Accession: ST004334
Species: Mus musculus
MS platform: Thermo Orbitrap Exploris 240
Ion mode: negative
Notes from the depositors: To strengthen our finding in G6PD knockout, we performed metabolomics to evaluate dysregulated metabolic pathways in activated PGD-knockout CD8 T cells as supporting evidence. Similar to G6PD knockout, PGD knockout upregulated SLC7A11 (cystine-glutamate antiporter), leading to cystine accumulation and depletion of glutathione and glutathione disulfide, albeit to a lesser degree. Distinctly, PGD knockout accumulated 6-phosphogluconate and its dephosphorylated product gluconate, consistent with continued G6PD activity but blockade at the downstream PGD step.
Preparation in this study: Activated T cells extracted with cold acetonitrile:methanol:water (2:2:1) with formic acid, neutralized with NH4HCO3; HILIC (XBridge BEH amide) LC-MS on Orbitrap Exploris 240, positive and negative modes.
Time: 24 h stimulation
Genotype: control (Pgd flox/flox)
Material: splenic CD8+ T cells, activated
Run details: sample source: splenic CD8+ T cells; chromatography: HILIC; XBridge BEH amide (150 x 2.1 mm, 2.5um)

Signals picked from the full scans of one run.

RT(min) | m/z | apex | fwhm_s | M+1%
1.10 | 94.981 | 2.7e6 | 16 | -
1.10 | 114.936 | 1.9e6 | 16 | -
1.14 | 123.902 | 1.3e6 | 11 | -
1.16 | 203.869 | 9.0e5 | 21 | -
1.21 | 147.947 | 1.0e6 | 18 | -
1.23 | 238.878 | 8.8e5 | 21 | -
1.25 | 116.929 | 9.1e5 | 11 | -
1.28 | 123.902 | 1.4e6 | 26 | -
1.30 | 125.900 | 9.9e5 | 21 | -
1.35 | 194.906 | 2.4e6 | 40 | -
1.35 | 116.929 | 1.2e6 | 10 | -
1.47 | 94.981 | 2.2e6 | 6 | -
1.49 | 116.929 | 1.0e6 | 24 | -
1.51 | 114.936 | 1.5e6 | 19 | -
1.54 | 94.981 | 2.2e6 | 17 | -
1.78 | 94.981 | 2.6e6 | 5 | -
1.80 | 274.126 | 1.4e6 | 7 | 18
1.80 | 272.120 | 9.3e5 | 9 | 24
1.80 | 287.143 | 9.1e5 | 9 | 29
1.82 | 273.127 | 1.3e7 | 8 | 27
1.82 | 123.902 | 1.5e6 | 29 | -
1.82 | 238.878 | 9.2e5 | 26 | -
1.82 | 130.931 | 8.8e5 | 31 | -
1.84 | 259.112 | 1.3e6 | 8 | 24
1.86 | 147.947 | 1.1e6 | 31 | -
1.88 | 94.981 | 2.8e6 | 38 | -
1.88 | 473.282 | 9.0e5 | 8 | 27
1.89 | 485.282 | 2.1e7 | 7 | 32
1.89 | 547.283 | 2.2e6 | 6 | 33
1.89 | 114.936 | 1.8e6 | 14 | -
1.89 | 265.148 | 1.5e6 | 7 | 11
1.89 | 484.306 | 1.4e6 | 8 | 2
1.91 | 325.185 | 7.2e6 | 7 | 19
1.91 | 339.199 | 4.6e6 | 7 | 20
1.93 | 311.169 | 9.0e6 | 8 | 18
1.93 | 187.007 | 4.7e6 | 7 | 7
1.93 | 297.153 | 3.1e6 | 8 | 17
1.93 | 148.907 | 1.4e6 | 6 | 2
1.95 | 188.986 | 9.4e5 | 15 | 5
1.95 | 281.060 | 8.5e5 | 15 | 24
1.97 | 114.936 | 1.6e6 | 11 | -
1.97 | 172.991 | 1.4e6 | 12 | 5
1.98 | 146.909 | 3.1e6 | 9 | 2
1.98 | 126.905 | 8.7e5 | 4 | -
2.04 | 112.986 | 1.8e6 | 6 | -
2.06 | 126.905 | 1.1e6 | 11 | -
2.09 | 371.058 | 3.4e6 | 7 | 21
2.13 | 194.906 | 1.1e6 | 12 | -
2.17 | 271.228 | 1.4e6 | 6 | 16
2.19 | 277.145 | 2.0e6 | 6 | 16
2.19 | 482.175 | 1.1e6 | 6 | 20
2.19 | 123.902 | 1.1e6 | 12 | -
2.19 | 82.954 | 9.0e5 | 7 | -
2.21 | 370.277 | 9.2e6 | 6 | 23
2.21 | 327.233 | 7.0e6 | 6 | 23
2.21 | 356.261 | 1.3e6 | 5 | 21
2.23 | 342.246 | 1.5e7 | 5 | 20
2.23 | 303.233 | 7.0e6 | 5 | 20
2.23 | 654.303 | 5.1e6 | 5 | 30
2.23 | 311.296 | 2.8e6 | 4 | 19
2.23 | 329.249 | 2.8e6 | 5 | 22
2.23 | 331.264 | 2.8e6 | 5 | 22
2.23 | 626.271 | 1.4e6 | 6 | 23
2.23 | 747.519 | 1.4e6 | 5 | 46
2.23 | 309.280 | 1.1e6 | 5 | 20
2.23 | 297.280 | 8.7e5 | 5 | 20
2.25 | 305.249 | 3.3e6 | 5 | 17
2.25 | 328.232 | 1.2e6 | 4 | 18
2.26 | 283.264 | 3.7e8 | 5 | 20
2.26 | 281.249 | 4.1e7 | 5 | 19
2.26 | 567.536 | 3.3e6 | 4 | 36
2.26 | 314.216 | 1.9e6 | 5 | 18
2.26 | 146.908 | 1.6e6 | 26 | -
2.26 | 207.139 | 1.5e6 | 8 | 16
2.26 | 70.817 | 1.2e6 | 5 | -
2.26 | 379.251 | 9.2e5 | 5 | 19
2.28 | 269.249 | 2.3e7 | 6 | 18
2.28 | 279.233 | 1.1e7 | 5 | 17
2.28 | 539.504 | 4.9e6 | 4 | 39
2.28 | 165.041 | 2.4e6 | 3 | -
2.28 | 227.691 | 1.5e6 | 6 | -
2.28 | 352.039 | 1.4e6 | 7 | 52
2.28 | 409.310 | 1.2e6 | 7 | 30
2.30 | 255.233 | 7.4e8 | 5 | 18
2.30 | 511.473 | 8.7e6 | 4 | 34
2.30 | 351.219 | 2.0e6 | 5 | 12
2.30 | 267.233 | 1.4e6 | 6 | 20
2.30 | 277.217 | 1.1e6 | 5 | 15
2.30 | 91.022 | 9.3e5 | 3 | -
2.31 | 241.217 | 2.2e7 | 5 | 17
2.31 | 253.218 | 4.1e6 | 5 | 13
2.31 | 202.079 | 2.3e6 | 7 | 9
2.31 | 447.133 | 1.7e6 | 5 | 19
2.31 | 746.169 | 1.2e6 | 5 | 63
2.31 | 227.694 | 1.1e6 | 5 | -
2.31 | 820.187 | 1.1e6 | 5 | 65
2.33 | 672.150 | 1.4e6 | 5 | 49
2.34 | 227.202 | 5.5e7 | 5 | 15
2.34 | 598.131 | 1.0e6 | 7 | 45
2.34 | 123.902 | 9.8e5 | 18 | -
2.36 | 213.186 | 4.4e6 | 4 | 12
2.36 | 293.176 | 2.4e6 | 5 | 17
2.36 | 240.059 | 1.5e6 | 9 | -
2.36 | 297.244 | 1.4e6 | 6 | 20
2.36 | 243.899 | 9.4e5 | 18 | -
2.36 | 87.009 | 8.8e5 | 5 | -
2.38 | 233.155 | 1.7e7 | 7 | 16
2.38 | 129.056 | 1.1e7 | 4 | 6
2.38 | 296.259 | 1.6e6 | 6 | 15
2.38 | 146.966 | 1.6e6 | 27 | -
2.39 | 199.170 | 4.3e6 | 5 | 11
2.39 | 268.228 | 1.6e6 | 5 | 16
2.39 | 244.138 | 1.0e6 | 5 | 12
2.41 | 165.041 | 1.2e7 | 7 | 3
2.41 | 411.325 | 4.9e6 | 5 | 26
2.41 | 265.181 | 4.7e6 | 6 | 18
2.41 | 351.183 | 1.8e6 | 6 | 9
2.41 | 149.009 | 1.7e6 | 7 | -
2.41 | 269.212 | 1.2e6 | 6 | 16
2.41 | 166.040 | 1.2e6 | 6 | -
2.42 | 205.159 | 2.8e8 | 6 | 15
2.42 | 185.154 | 2.0e6 | 5 | 9
2.42 | 202.079 | 1.5e6 | 6 | 15
2.42 | 356.315 | 1.1e6 | 6 | 23
2.44 | 353.047 | 2.1e7 | 7 | 21
2.44 | 313.078 | 1.5e7 | 6 | -
2.44 | 91.022 | 4.7e6 | 6 | -
2.44 | 381.194 | 2.7e6 | 5 | 10
2.44 | 314.077 | 2.6e6 | 6 | 10
2.44 | 315.075 | 1.9e6 | 6 | -
2.44 | 297.047 | 1.9e6 | 6 | -
2.44 | 278.165 | 1.6e6 | 5 | 16
2.44 | 555.339 | 9.5e5 | 5 | 35
2.46 | 277.166 | 2.7e7 | 6 | 8
2.46 | 337.187 | 1.4e7 | 6 | 10
2.46 | 211.134 | 1.1e7 | 6 | 12
2.46 | 248.165 | 1.0e6 | 6 | 17
2.46 | 221.154 | 9.2e5 | 6 | 16
2.47 | 333.091 | 3.3e6 | 5 | 38
2.47 | 171.139 | 2.8e6 | 5 | 9
2.49 | 223.028 | 8.9e6 | 4 | 4
2.49 | 94.981 | 2.2e6 | 9 | -
2.49 | 114.936 | 2.0e6 | 12 | -
2.51 | 239.060 | 2.5e7 | 5 | -
2.51 | 240.060 | 5.1e6 | 4 | 6
2.51 | 169.850 | 3.5e6 | 3 | -
2.51 | 241.057 | 2.8e6 | 5 | 4
2.51 | 224.028 | 1.3e6 | 6 | 5
2.51 | 171.848 | 1.1e6 | 3 | -
2.51 | 271.228 | 9.7e5 | 6 | 16
2.51 | 253.145 | 9.3e5 | 5 | 10
2.52 | 80.917 | 1.3e6 | 9 | -
2.54 | 167.852 | 3.0e6 | 8 | 1
2.54 | 258.782 | 1.5e6 | 5 | -
2.54 | 157.123 | 1.2e6 | 5 | 10
2.54 | 260.780 | 8.8e5 | 14 | -
2.56 | 114.936 | 7.8e6 | 4 | 1
2.56 | 203.869 | 4.9e6 | 9 | 3
2.56 | 473.218 | 4.4e6 | 5 | 29
2.57 | 293.161 | 1.3e6 | 5 | 8
2.57 | 207.865 | 9.7e5 | 9 | -
2.57 | 147.947 | 9.3e5 | 41 | -
2.59 | 114.936 | 7.6e6 | 7 | 1
2.59 | 94.981 | 2.2e6 | 5 | -
2.61 | 87.009 | 1.1e6 | 15 | -
2.62 | 165.041 | 2.8e6 | 3 | 6
2.62 | 498.289 | 1.1e6 | 5 | 26
2.64 | 149.061 | 1.0e6 | 5 | 8
2.66 | 251.114 | 9.3e5 | 5 | 6
2.68 | 333.092 | 3.0e6 | 12 | 12
2.69 | 94.981 | 4.1e6 | 7 | -
2.69 | 114.936 | 3.4e6 | 5 | -
2.69 | 80.917 | 1.1e6 | 7 | -
2.69 | 258.782 | 9.2e5 | 11 | -
2.71 | 147.085 | 2.6e7 | 5 | 6
2.71 | 148.085 | 1.3e6 | 4 | 4
2.71 | 87.009 | 1.2e6 | 6 | -
2.73 | 320.102 | 2.1e6 | 6 | 33
2.74 | 121.030 | 1.0e6 | 9 | 5
2.77 | 94.981 | 3.7e6 | 6 | -
2.77 | 87.009 | 1.8e6 | 4 | 6
2.79 | 307.112 | 2.8e7 | 8 | 17
2.79 | 370.107 | 4.4e6 | 8 | 15
2.79 | 352.040 | 1.4e6 | 5 | 40
2.81 | 129.056 | 2.8e6 | 6 | -
2.81 | 75.009 | 2.4e6 | 4 | -
2.81 | 115.077 | 9.8e5 | 5 | -
2.82 | 176.072 | 1.1e6 | 4 | 8
2.82 | 262.579 | 8.7e5 | 4 | -
2.84 | 526.165 | 3.1e6 | 4 | 28
2.84 | 192.067 | 9.4e5 | 4 | -
2.85 | 75.009 | 4.5e7 | 4 | 2
2.85 | 556.326 | 1.5e6 | 6 | 27
2.85 | 584.357 | 1.2e6 | 5 | 31
2.87 | 75.009 | 4.0e7 | 6 | 2
2.87 | 125.900 | 1.5e6 | 5 | -
2.88 | 75.009 | 4.0e7 | 6 | -
2.90 | 94.981 | 2.0e6 | 5 | -
2.92 | 214.833 | 1.5e6 | 11 | -
2.92 | 114.936 | 9.4e5 | 8 | -
2.93 | 125.900 | 2.0e6 | 4 | -
2.93 | 212.835 | 1.3e6 | 11 | -
2.96 | 89.024 | 8.6e5 | 9 | -
2.98 | 75.009 | 3.8e7 | 7 | -
2.98 | 123.902 | 2.8e6 | 9 | -
2.99 | 147.085 | 2.6e6 | 11 | -
3.01 | 87.009 | 1.1e6 | 9 | -
3.02 | 75.009 | 3.9e7 | 4 | 2
3.02 | 123.902 | 2.9e6 | 9 | 1
3.02 | 96.970 | 1.5e6 | 6 | -
3.04 | 343.087 | 1.4e6 | 9 | 16
3.06 | 75.009 | 3.9e7 | 18 | 2
3.07 | 96.970 | 1.5e6 | 7 | -
3.09 | 214.833 | 1.1e6 | 5 | -
3.14 | 125.900 | 1.8e6 | 10 | 3
3.14 | 89.024 | 9.6e5 | 16 | -
3.18 | 223.798 | 9.1e5 | 22 | -
3.22 | 227.692 | 9.1e5 | 8 | -
3.25 | 80.917 | 8.5e5 | 4 | -
3.27 | 125.900 | 1.4e6 | 4 | -
3.30 | 75.009 | 2.4e7 | 4 | -
3.30 | 123.902 | 1.7e6 | 7 | -
3.34 | 75.009 | 2.0e7 | 4 | -
3.37 | 75.009 | 2.6e7 | 12 | -
3.37 | 80.917 | 1.5e6 | 8 | -
3.37 | 96.970 | 1.4e6 | 12 | 1
3.39 | 94.981 | 1.8e6 | 4 | -
3.41 | 78.919 | 1.6e6 | 12 | -
3.41 | 129.056 | 1.4e6 | 14 | -
3.41 | 132.868 | 9.2e5 | 19 | -
3.43 | 132.868 | 9.0e5 | 10 | -
3.45 | 80.917 | 1.8e6 | 9 | -
3.45 | 94.981 | 1.8e6 | 12 | -
3.45 | 125.900 | 1.4e6 | 9 | -
3.45 | 96.970 | 1.3e6 | 7 | -
3.45 | 134.866 | 9.7e5 | 18 | -
3.49 | 178.815 | 1.1e6 | 13 | -
3.51 | 94.981 | 1.7e6 | 6 | -
3.53 | 255.233 | 5.6e6 | 28 | 18
3.53 | 80.917 | 1.8e6 | 6 | -
3.53 | 129.056 | 1.8e6 | 16 | 6
3.53 | 78.919 | 1.7e6 | 11 | -
3.55 | 75.009 | 2.5e6 | 7 | -
3.55 | 80.917 | 2.0e6 | 13 | -
3.55 | 178.815 | 1.2e6 | 13 | -
3.59 | 80.917 | 2.0e6 | 4 | -
3.59 | 78.919 | 1.8e6 | 8 | -
3.63 | 353.047 | 5.2e6 | 34 | 21
3.63 | 80.917 | 1.8e6 | 6 | -
3.71 | 96.970 | 1.2e6 | 11 | -
3.71 | 134.866 | 9.2e5 | 7 | -
3.71 | 132.868 | 8.8e5 | 10 | -
3.77 | 96.970 | 1.3e6 | 14 | -
3.77 | 134.866 | 9.2e5 | 14 | -
3.79 | 223.798 | 9.7e5 | 30 | 1
3.85 | 227.202 | 9.7e5 | 11 | 14
3.91 | 199.171 | 8.7e5 | 9 | 11
3.93 | 121.030 | 1.3e6 | 3 | -
3.95 | 149.061 | 6.4e6 | 5 | 10
3.95 | 125.900 | 1.8e6 | 28 | -
3.95 | 157.123 | 1.2e6 | 4 | 8
3.95 | 289.102 | 9.4e5 | 5 | 12
3.96 | 307.112 | 7.5e7 | 5 | 17
3.96 | 87.009 | 1.6e7 | 4 | 3
3.96 | 333.092 | 1.6e7 | 5 | 17
3.96 | 343.087 | 1.4e7 | 6 | 16
3.96 | 121.030 | 9.4e6 | 4 | 8
3.96 | 265.075 | 3.5e6 | 4 | 9
3.96 | 101.061 | 3.0e6 | 5 | 4
3.96 | 135.045 | 2.9e6 | 4 | 8
3.96 | 123.902 | 2.9e6 | 4 | -
3.96 | 96.970 | 2.9e6 | 4 | -
3.96 | 115.077 | 2.7e6 | 5 | 5
3.96 | 229.135 | 2.2e6 | 4 | 11
3.96 | 188.075 | 2.2e6 | 3 | 7
3.96 | 498.289 | 1.8e6 | 4 | 24
3.96 | 143.108 | 1.8e6 | 4 | 9
3.96 | 129.092 | 1.7e6 | 4 | -
3.96 | 253.145 | 1.7e6 | 5 | 15
3.96 | 241.073 | 1.6e6 | 3 | -
3.96 | 301.052 | 1.1e6 | 4 | 6
3.96 | 241.031 | 1.1e6 | 4 | -
3.96 | 89.024 | 1.1e6 | 29 | -
3.96 | 202.091 | 9.7e5 | 4 | 7
3.98 | 96.970 | 4.4e6 | 4 | -
4.00 | 96.970 | 5.0e6 | 13 | 1
4.01 | 132.868 | 8.7e5 | 7 | -
4.03 | 96.970 | 4.4e6 | 4 | 1
4.05 | 123.902 | 2.8e6 | 5 | 1
4.10 | 94.981 | 1.4e6 | 8 | -
4.13 | 123.902 | 2.7e6 | 8 | -
4.15 | 87.009 | 2.4e6 | 15 | -
4.15 | 132.868 | 1.1e6 | 9 | -
4.16 | 192.067 | 1.6e6 | 7 | -
4.16 | 169.834 | 9.9e5 | 10 | -
4.20 | 123.902 | 2.4e6 | 5 | -
4.20 | 134.866 | 1.3e6 | 7 | -
4.20 | 94.981 | 1.2e6 | 7 | -
4.22 | 178.051 | 9.3e5 | 4 | 8
4.23 | 134.866 | 1.3e6 | 21 | -
4.23 | 132.868 | 1.2e6 | 14 | -
4.25 | 96.970 | 3.6e6 | 7 | -
4.25 | 98.967 | 1.4e6 | 21 | -
4.29 | 169.834 | 1.0e6 | 14 | -
4.33 | 96.970 | 2.9e6 | 11 | -
4.33 | 349.105 | 9.0e5 | 9 | 16
4.35 | 94.981 | 1.1e6 | 11 | -
4.39 | 87.009 | 1.2e6 | 5 | -
4.45 | 132.868 | 1.1e6 | 16 | -
4.47 | 94.981 | 9.6e5 | 10 | -
4.55 | 125.900 | 1.7e6 | 7 | -
4.57 | 134.866 | 1.1e6 | 10 | -
4.63 | 123.902 | 2.2e6 | 25 | -
4.63 | 98.967 | 1.1e6 | 17 | -
4.68 | 96.970 | 2.8e6 | 7 | -
4.68 | 125.900 | 1.7e6 | 8 | -
4.70 | 87.009 | 1.5e6 | 12 | -
4.77 | 96.970 | 2.8e6 | 10 | -
4.77 | 123.902 | 2.2e6 | 33 | -
4.77 | 98.967 | 1.1e6 | 11 | -
4.84 | 96.970 | 2.6e6 | 6 | -
4.89 | 87.009 | 1.5e6 | 10 | -
4.96 | 125.900 | 1.2e6 | 12 | -
4.96 | 70.946 | 1.1e6 | 9 | -
5.01 | 132.868 | 9.5e5 | 6 | -
5.01 | 98.967 | 8.9e5 | 7 | -
5.03 | 70.946 | 1.4e6 | 6 | -
5.06 | 72.943 | 1.1e6 | 15 | -
5.08 | 87.009 | 1.5e6 | 15 | -
5.08 | 134.866 | 1.1e6 | 9 | -
5.11 | 132.868 | 9.8e5 | 36 | -
5.16 | 70.946 | 2.2e6 | 13 | -
5.16 | 72.943 | 1.7e6 | 13 | -
5.18 | 125.900 | 1.1e6 | 15 | -
5.21 | 134.866 | 1.1e6 | 36 | -
5.23 | 87.009 | 1.6e6 | 17 | -
5.30 | 70.946 | 2.4e6 | 6 | -
5.30 | 123.902 | 1.5e6 | 6 | -
5.39 | 70.946 | 3.3e6 | 11 | -
5.41 | 123.902 | 1.5e6 | 22 | -
5.44 | 72.943 | 2.5e6 | 17 | -
5.46 | 96.970 | 2.0e6 | 22 | -
5.46 | 142.973 | 1.1e6 | 7 | -
5.46 | 140.976 | 1.1e6 | 12 | -
5.48 | 72.943 | 2.6e6 | 5 | -
5.48 | 87.973 | 1.1e6 | 8 | -
5.50 | 125.900 | 1.1e6 | 10 | -
5.50 | 134.866 | 9.6e5 | 9 | -
5.53 | 70.946 | 4.1e6 | 13 | -
5.55 | 142.973 | 1.4e6 | 5 | -
5.55 | 87.973 | 1.2e6 | 5 | -
5.55 | 87.009 | 1.2e6 | 8 | -
5.57 | 87.973 | 1.3e6 | 9 | -
5.59 | 134.866 | 9.5e5 | 14 | -
5.61 | 132.868 | 8.9e5 | 23 | -
5.63 | 142.973 | 1.7e6 | 5 | -
5.68 | 142.973 | 2.1e6 | 10 | -
5.68 | 193.979 | 8.9e5 | 12 | -
5.72 | 72.943 | 3.3e6 | 11 | -
5.76 | 87.973 | 1.7e6 | 5 | -
5.76 | 89.970 | 1.2e6 | 10 | -
5.78 | 70.946 | 4.7e6 | 16 | -
5.78 | 195.976 | 1.4e6 | 19 | -
5.82 | 72.943 | 3.2e6 | 5 | -
5.82 | 140.976 | 2.2e6 | 6 | -
5.82 | 134.866 | 9.0e5 | 13 | -
5.87 | 142.973 | 2.3e6 | 13 | -
5.87 | 89.970 | 1.2e6 | 8 | -
5.89 | 87.973 | 1.8e6 | 4 | -
5.89 | 123.902 | 1.2e6 | 8 | -
5.91 | 96.970 | 1.4e6 | 20 | -
5.97 | 140.976 | 2.3e6 | 11 | -
5.99 | 70.946 | 4.7e6 | 9 | -
5.99 | 142.973 | 2.4e6 | 8 | -
5.99 | 87.973 | 1.8e6 | 5 | -
5.99 | 195.976 | 1.7e6 | 13 | -
5.99 | 193.979 | 1.3e6 | 19 | -
6.10 | 140.976 | 2.6e6 | 9 | -
6.16 | 123.949 | 8.7e5 | 17 | -
6.18 | 70.946 | 5.0e6 | 12 | -
6.18 | 72.943 | 3.6e6 | 5 | -
6.18 | 144.970 | 9.5e5 | 9 | -
6.20 | 96.970 | 9.8e5 | 10 | -
6.22 | 89.970 | 1.5e6 | 7 | -
6.22 | 193.979 | 1.5e6 | 14 | -
6.22 | 197.973 | 1.0e6 | 25 | -
6.22 | 125.946 | 8.6e5 | 10 | -
6.30 | 89.970 | 1.7e6 | 16 | -
6.30 | 193.979 | 1.6e6 | 5 | -
6.32 | 142.973 | 3.0e6 | 6 | -
6.38 | 72.943 | 4.1e6 | 20 | -
6.38 | 195.976 | 2.2e6 | 23 | -
6.40 | 87.973 | 2.3e6 | 6 | -
6.43 | 72.943 | 3.9e6 | 5 | -
6.43 | 193.979 | 1.7e6 | 7 | -
6.46 | 70.946 | 5.7e6 | 17 | -
6.51 | 70.946 | 5.6e6 | 5 | -
6.53 | 123.949 | 1.1e6 | 9 | -
6.55 | 72.943 | 4.3e6 | 11 | -
6.55 | 142.973 | 3.5e6 | 5 | -
